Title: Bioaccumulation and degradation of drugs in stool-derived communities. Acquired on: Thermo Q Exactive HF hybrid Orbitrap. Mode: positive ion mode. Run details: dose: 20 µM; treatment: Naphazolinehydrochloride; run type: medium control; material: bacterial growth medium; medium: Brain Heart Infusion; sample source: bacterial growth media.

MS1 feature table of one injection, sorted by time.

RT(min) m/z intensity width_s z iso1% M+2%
0.42 141.959 3.0e7 3 - - -
0.42 121.068 2.9e7 2 1 5 5
0.42 123.092 2.0e7 2 1 9 -
0.42 135.102 1.2e7 1 - - -
0.42 461.295 1.0e7 1 1 27 -
0.42 84.081 8.4e6 2 - - -
0.42 154.990 6.3e6 6 - - -
0.42 193.170 5.0e6 1 - - -
0.43 211.144 1.0e8 2 1 12 -
0.43 197.129 4.4e7 3 1 10 -
0.43 110.020 3.3e7 2 - - -
0.43 328.916 2.4e7 2 1 11 11
0.43 98.512 2.0e7 2 - - -
0.43 352.096 1.5e7 2 1 15 -
0.43 287.889 1.4e7 2 1 6 8
0.43 102.128 9.7e6 5 1 6 -
0.43 345.053 8.0e6 3 1 15 -
0.43 265.097 7.9e6 1 1 20 -
0.43 60.045 7.0e6 5 - - -
0.43 305.900 6.5e6 2 1 8 8
0.43 167.118 6.1e6 3 1 10 -
0.43 111.092 5.9e6 2 - - -
0.43 180.102 5.8e6 2 1 13 -
0.44 245.129 6.4e7 3 1 15 1
0.44 105.037 1.1e7 3 1 5 5
0.44 156.102 7.1e6 7 1 10 -
0.44 144.048 7.1e6 5 1 6 -
0.45 229.101 2.2e7 3 1 10 -
0.45 152.071 8.2e6 7 1 9 -
0.45 153.102 1.3e7 6 1 9 -
0.45 165.102 1.2e7 3 1 9 -
0.45 329.025 5.0e6 4 1 12 -
0.45 114.092 4.9e6 7 - - -
0.47 142.086 1.1e7 6 1 7 -
0.47 338.080 7.3e6 6 1 13 -
0.47 144.982 1.9e7 5 - - -
0.47 96.045 6.8e6 3 1 5 -
0.48 198.185 7.9e6 16 - - -
0.49 105.037 5.8e6 4 - - -
0.50 241.155 1.2e7 4 1 13 -
0.50 125.071 5.3e6 8 - - -
0.50 197.001 5.2e6 3 - - -
0.51 132.102 1.2e7 13 - - -
0.51 202.144 6.8e6 3 1 11 -
0.52 139.087 3.6e7 5 1 7 -
0.52 93.037 1.6e7 3 1 3 4
0.52 98.512 6.8e6 2 - - -
0.53 195.113 1.4e7 4 1 9 -
0.53 79.022 1.3e7 2 - - -
0.53 227.139 8.8e6 4 1 13 -
0.53 181.097 5.9e6 4 1 9 -
0.53 96.045 5.1e6 3 - - -
0.53 86.060 2.4e7 2 1 5 -
0.53 430.201 1.3e7 2 1 20 3
0.53 114.055 7.2e6 4 - - -
0.55 100.076 1.1e8 2 1 5 -
0.55 261.123 1.3e7 2 1 16 -
0.55 80.025 1.2e7 1 - - -
0.55 361.048 5.5e6 2 - - -
0.55 219.973 5.5e7 3 1 5 3
0.55 178.946 1.8e7 3 - - -
0.56 126.494 6.6e6 2 - - -
0.56 100.076 9.2e7 1 - - -
0.56 79.034 2.5e7 1 - - -
0.56 135.499 5.7e6 2 - - -
0.56 252.123 5.2e6 3 - - -
0.57 120.048 1.1e7 9 - - -
0.58 101.003 5.1e6 5 - - -
0.59 100.076 5.6e7 1 - - -
0.59 256.960 7.3e7 7 1 6 -
0.59 80.021 5.0e7 4 - - -
0.59 144.988 2.8e7 4 - - -
0.60 79.022 5.4e9 4 1 0 6
0.60 157.035 8.5e8 5 1 4 9
0.60 80.025 1.4e8 7 1 2 7
0.60 63.998 2.9e7 7 - - -
0.60 61.011 2.2e7 7 - - -
0.61 254.965 5.3e6 6 - - -
0.61 158.035 1.3e7 5 - - -
0.61 258.955 5.6e6 6 - - -
0.63 123.055 8.8e7 4 1 7 -
0.63 154.086 5.0e6 8 - - -
0.64 79.022 5.2e9 3 1 0 -
0.64 273.950 6.0e6 4 - - -
0.66 79.022 3.7e9 2 1 0 -
0.66 110.060 3.7e7 9 1 6 -
0.66 183.113 6.2e6 8 - - -
0.68 261.123 1.8e7 4 1 17 -
0.68 218.139 7.2e6 5 1 14 -
0.68 182.129 6.9e6 8 - - -
0.68 169.097 6.6e6 6 1 13 -
0.68 167.082 5.2e6 3 1 10 -
0.69 199.108 8.3e6 4 - - -
0.70 80.021 1.6e7 2 - - -
0.70 79.022 2.0e9 2 1 2 6
0.70 126.055 8.6e6 5 - - -
0.71 155.082 7.4e6 4 1 7 -
0.72 79.022 1.1e9 6 - - -
0.72 86.060 3.0e7 3 1 4 -
0.72 146.081 2.3e7 3 1 8 -
0.74 193.170 7.5e6 6 1 13 -
0.74 102.128 7.9e6 9 - - -
0.76 80.025 1.1e7 4 - - -
0.76 98.060 6.1e6 3 1 6 -
0.78 179.154 1.2e7 6 - - -
0.78 314.207 1.1e7 6 1 15 1
0.79 182.985 3.2e7 15 1 4 -
0.79 140.071 9.8e6 8 1 8 -
0.80 213.139 7.5e6 6 1 16 -
0.80 110.020 5.4e6 26 - - -
0.82 79.022 2.1e8 6 - - -
0.82 165.139 2.4e7 6 1 11 -
0.82 191.154 8.7e6 5 1 13 -
0.82 293.113 7.1e6 4 - - -
0.84 250.116 7.5e6 5 1 12 -
0.85 199.123 1.1e7 6 - - -
0.85 141.959 7.7e6 15 1 4 -
0.85 185.092 7.1e6 5 1 10 -
0.85 124.087 6.6e6 11 - - -
0.85 88.112 5.1e6 11 - - -
0.86 298.097 8.5e7 6 1 11 4
0.86 151.123 3.6e7 6 1 9 -
0.86 102.128 1.0e7 9 - - -
0.86 157.097 6.8e6 5 1 7 -
0.87 228.134 5.6e7 7 1 10 1
0.87 211.108 1.1e7 6 1 12 -
0.87 88.112 5.2e6 2 - - -
0.89 213.123 6.2e6 16 - - -
0.90 243.134 9.1e6 6 1 13 -
0.91 262.119 5.4e6 7 - - -
0.91 124.087 6.9e6 5 - - -
0.92 185.107 1.0e7 6 1 13 -
0.94 211.135 1.2e7 9 - - -
0.94 61.040 4.9e6 5 - - -
0.94 186.076 6.0e6 7 1 10 -
0.95 220.118 5.9e7 4 1 11 1
0.95 183.092 5.9e6 4 - - -
0.96 132.102 1.4e7 10 - - -
0.97 242.150 6.6e7 10 - - -
0.97 79.022 6.6e7 6 - - -
0.98 199.108 3.2e7 7 - - -
0.98 411.260 1.8e7 9 - - -
0.99 132.102 1.8e7 7 1 7 -
0.99 225.123 1.3e7 10 1 13 -
0.99 264.132 1.2e7 9 - - -
0.99 243.154 6.4e6 9 - - -
1.00 255.006 5.7e6 6 1 11 -
1.00 86.097 5.3e6 14 - - -
1.00 175.108 1.1e7 6 1 8 -
1.02 141.071 6.3e6 9 1 14 -
1.02 211.123 1.9e9 9 1 16 1
1.02 212.121 1.5e7 9 - - -
1.03 185.092 1.0e7 8 1 11 -
1.04 124.039 3.2e7 6 1 7 -
1.04 102.128 1.1e7 10 1 8 -
1.04 214.119 1.4e7 6 1 8 -
1.06 427.255 9.0e6 9 1 23 -
1.06 330.202 1.2e7 10 1 19 -
1.06 209.092 8.5e6 9 1 12 -
1.06 215.139 5.7e6 8 1 11 6
1.06 246.091 5.6e6 6 - - -
1.07 227.103 4.6e7 4 1 9 1
1.07 140.082 7.4e6 6 1 7 -
1.09 124.087 7.8e6 10 - - -
1.09 150.077 6.4e6 7 1 8 -
1.10 79.022 6.6e7 4 - - -
1.10 132.102 9.7e6 2 - - -
1.10 195.149 5.3e6 10 1 13 -
1.10 88.112 5.8e6 18 - - -
1.10 229.118 5.0e6 6 1 10 -
1.12 212.103 5.9e7 7 1 9 -
1.12 178.134 9.5e6 7 - - -
1.13 171.076 5.7e6 4 1 9 -
1.14 195.077 2.2e7 7 - - -
1.14 170.081 2.1e7 8 - - -
1.14 226.119 1.6e7 8 1 13 -
1.15 123.092 6.0e6 2 - - -
1.17 184.108 1.1e7 9 1 10 -
1.17 181.097 8.2e6 9 1 11 -
1.18 245.096 5.7e7 9 1 10 4
1.18 79.022 5.4e7 3 - - -
1.18 137.107 3.4e7 6 1 9 -
1.21 149.107 8.6e6 7 1 10 -
1.21 88.112 6.8e6 5 - - -
1.23 79.022 4.7e7 4 - - -
1.24 276.134 4.1e7 9 1 14 1
1.24 228.134 8.2e6 9 - - -
1.25 259.108 5.0e6 9 1 9 -
1.25 124.087 9.5e6 11 - - -
1.25 147.076 9.2e6 2 1 6 -
1.27 86.060 1.0e7 4 1 5 -
1.27 206.102 1.4e7 7 1 9 -
1.31 124.087 1.0e7 2 - - -
1.31 132.102 9.7e6 5 - - -
1.31 183.113 7.4e6 14 - - -
1.34 158.081 1.0e7 3 - - -
1.36 123.092 3.0e7 7 1 8 -
1.36 167.118 5.0e6 10 - - -
1.36 135.092 7.9e6 8 - - -
1.38 227.103 2.3e7 5 1 11 -
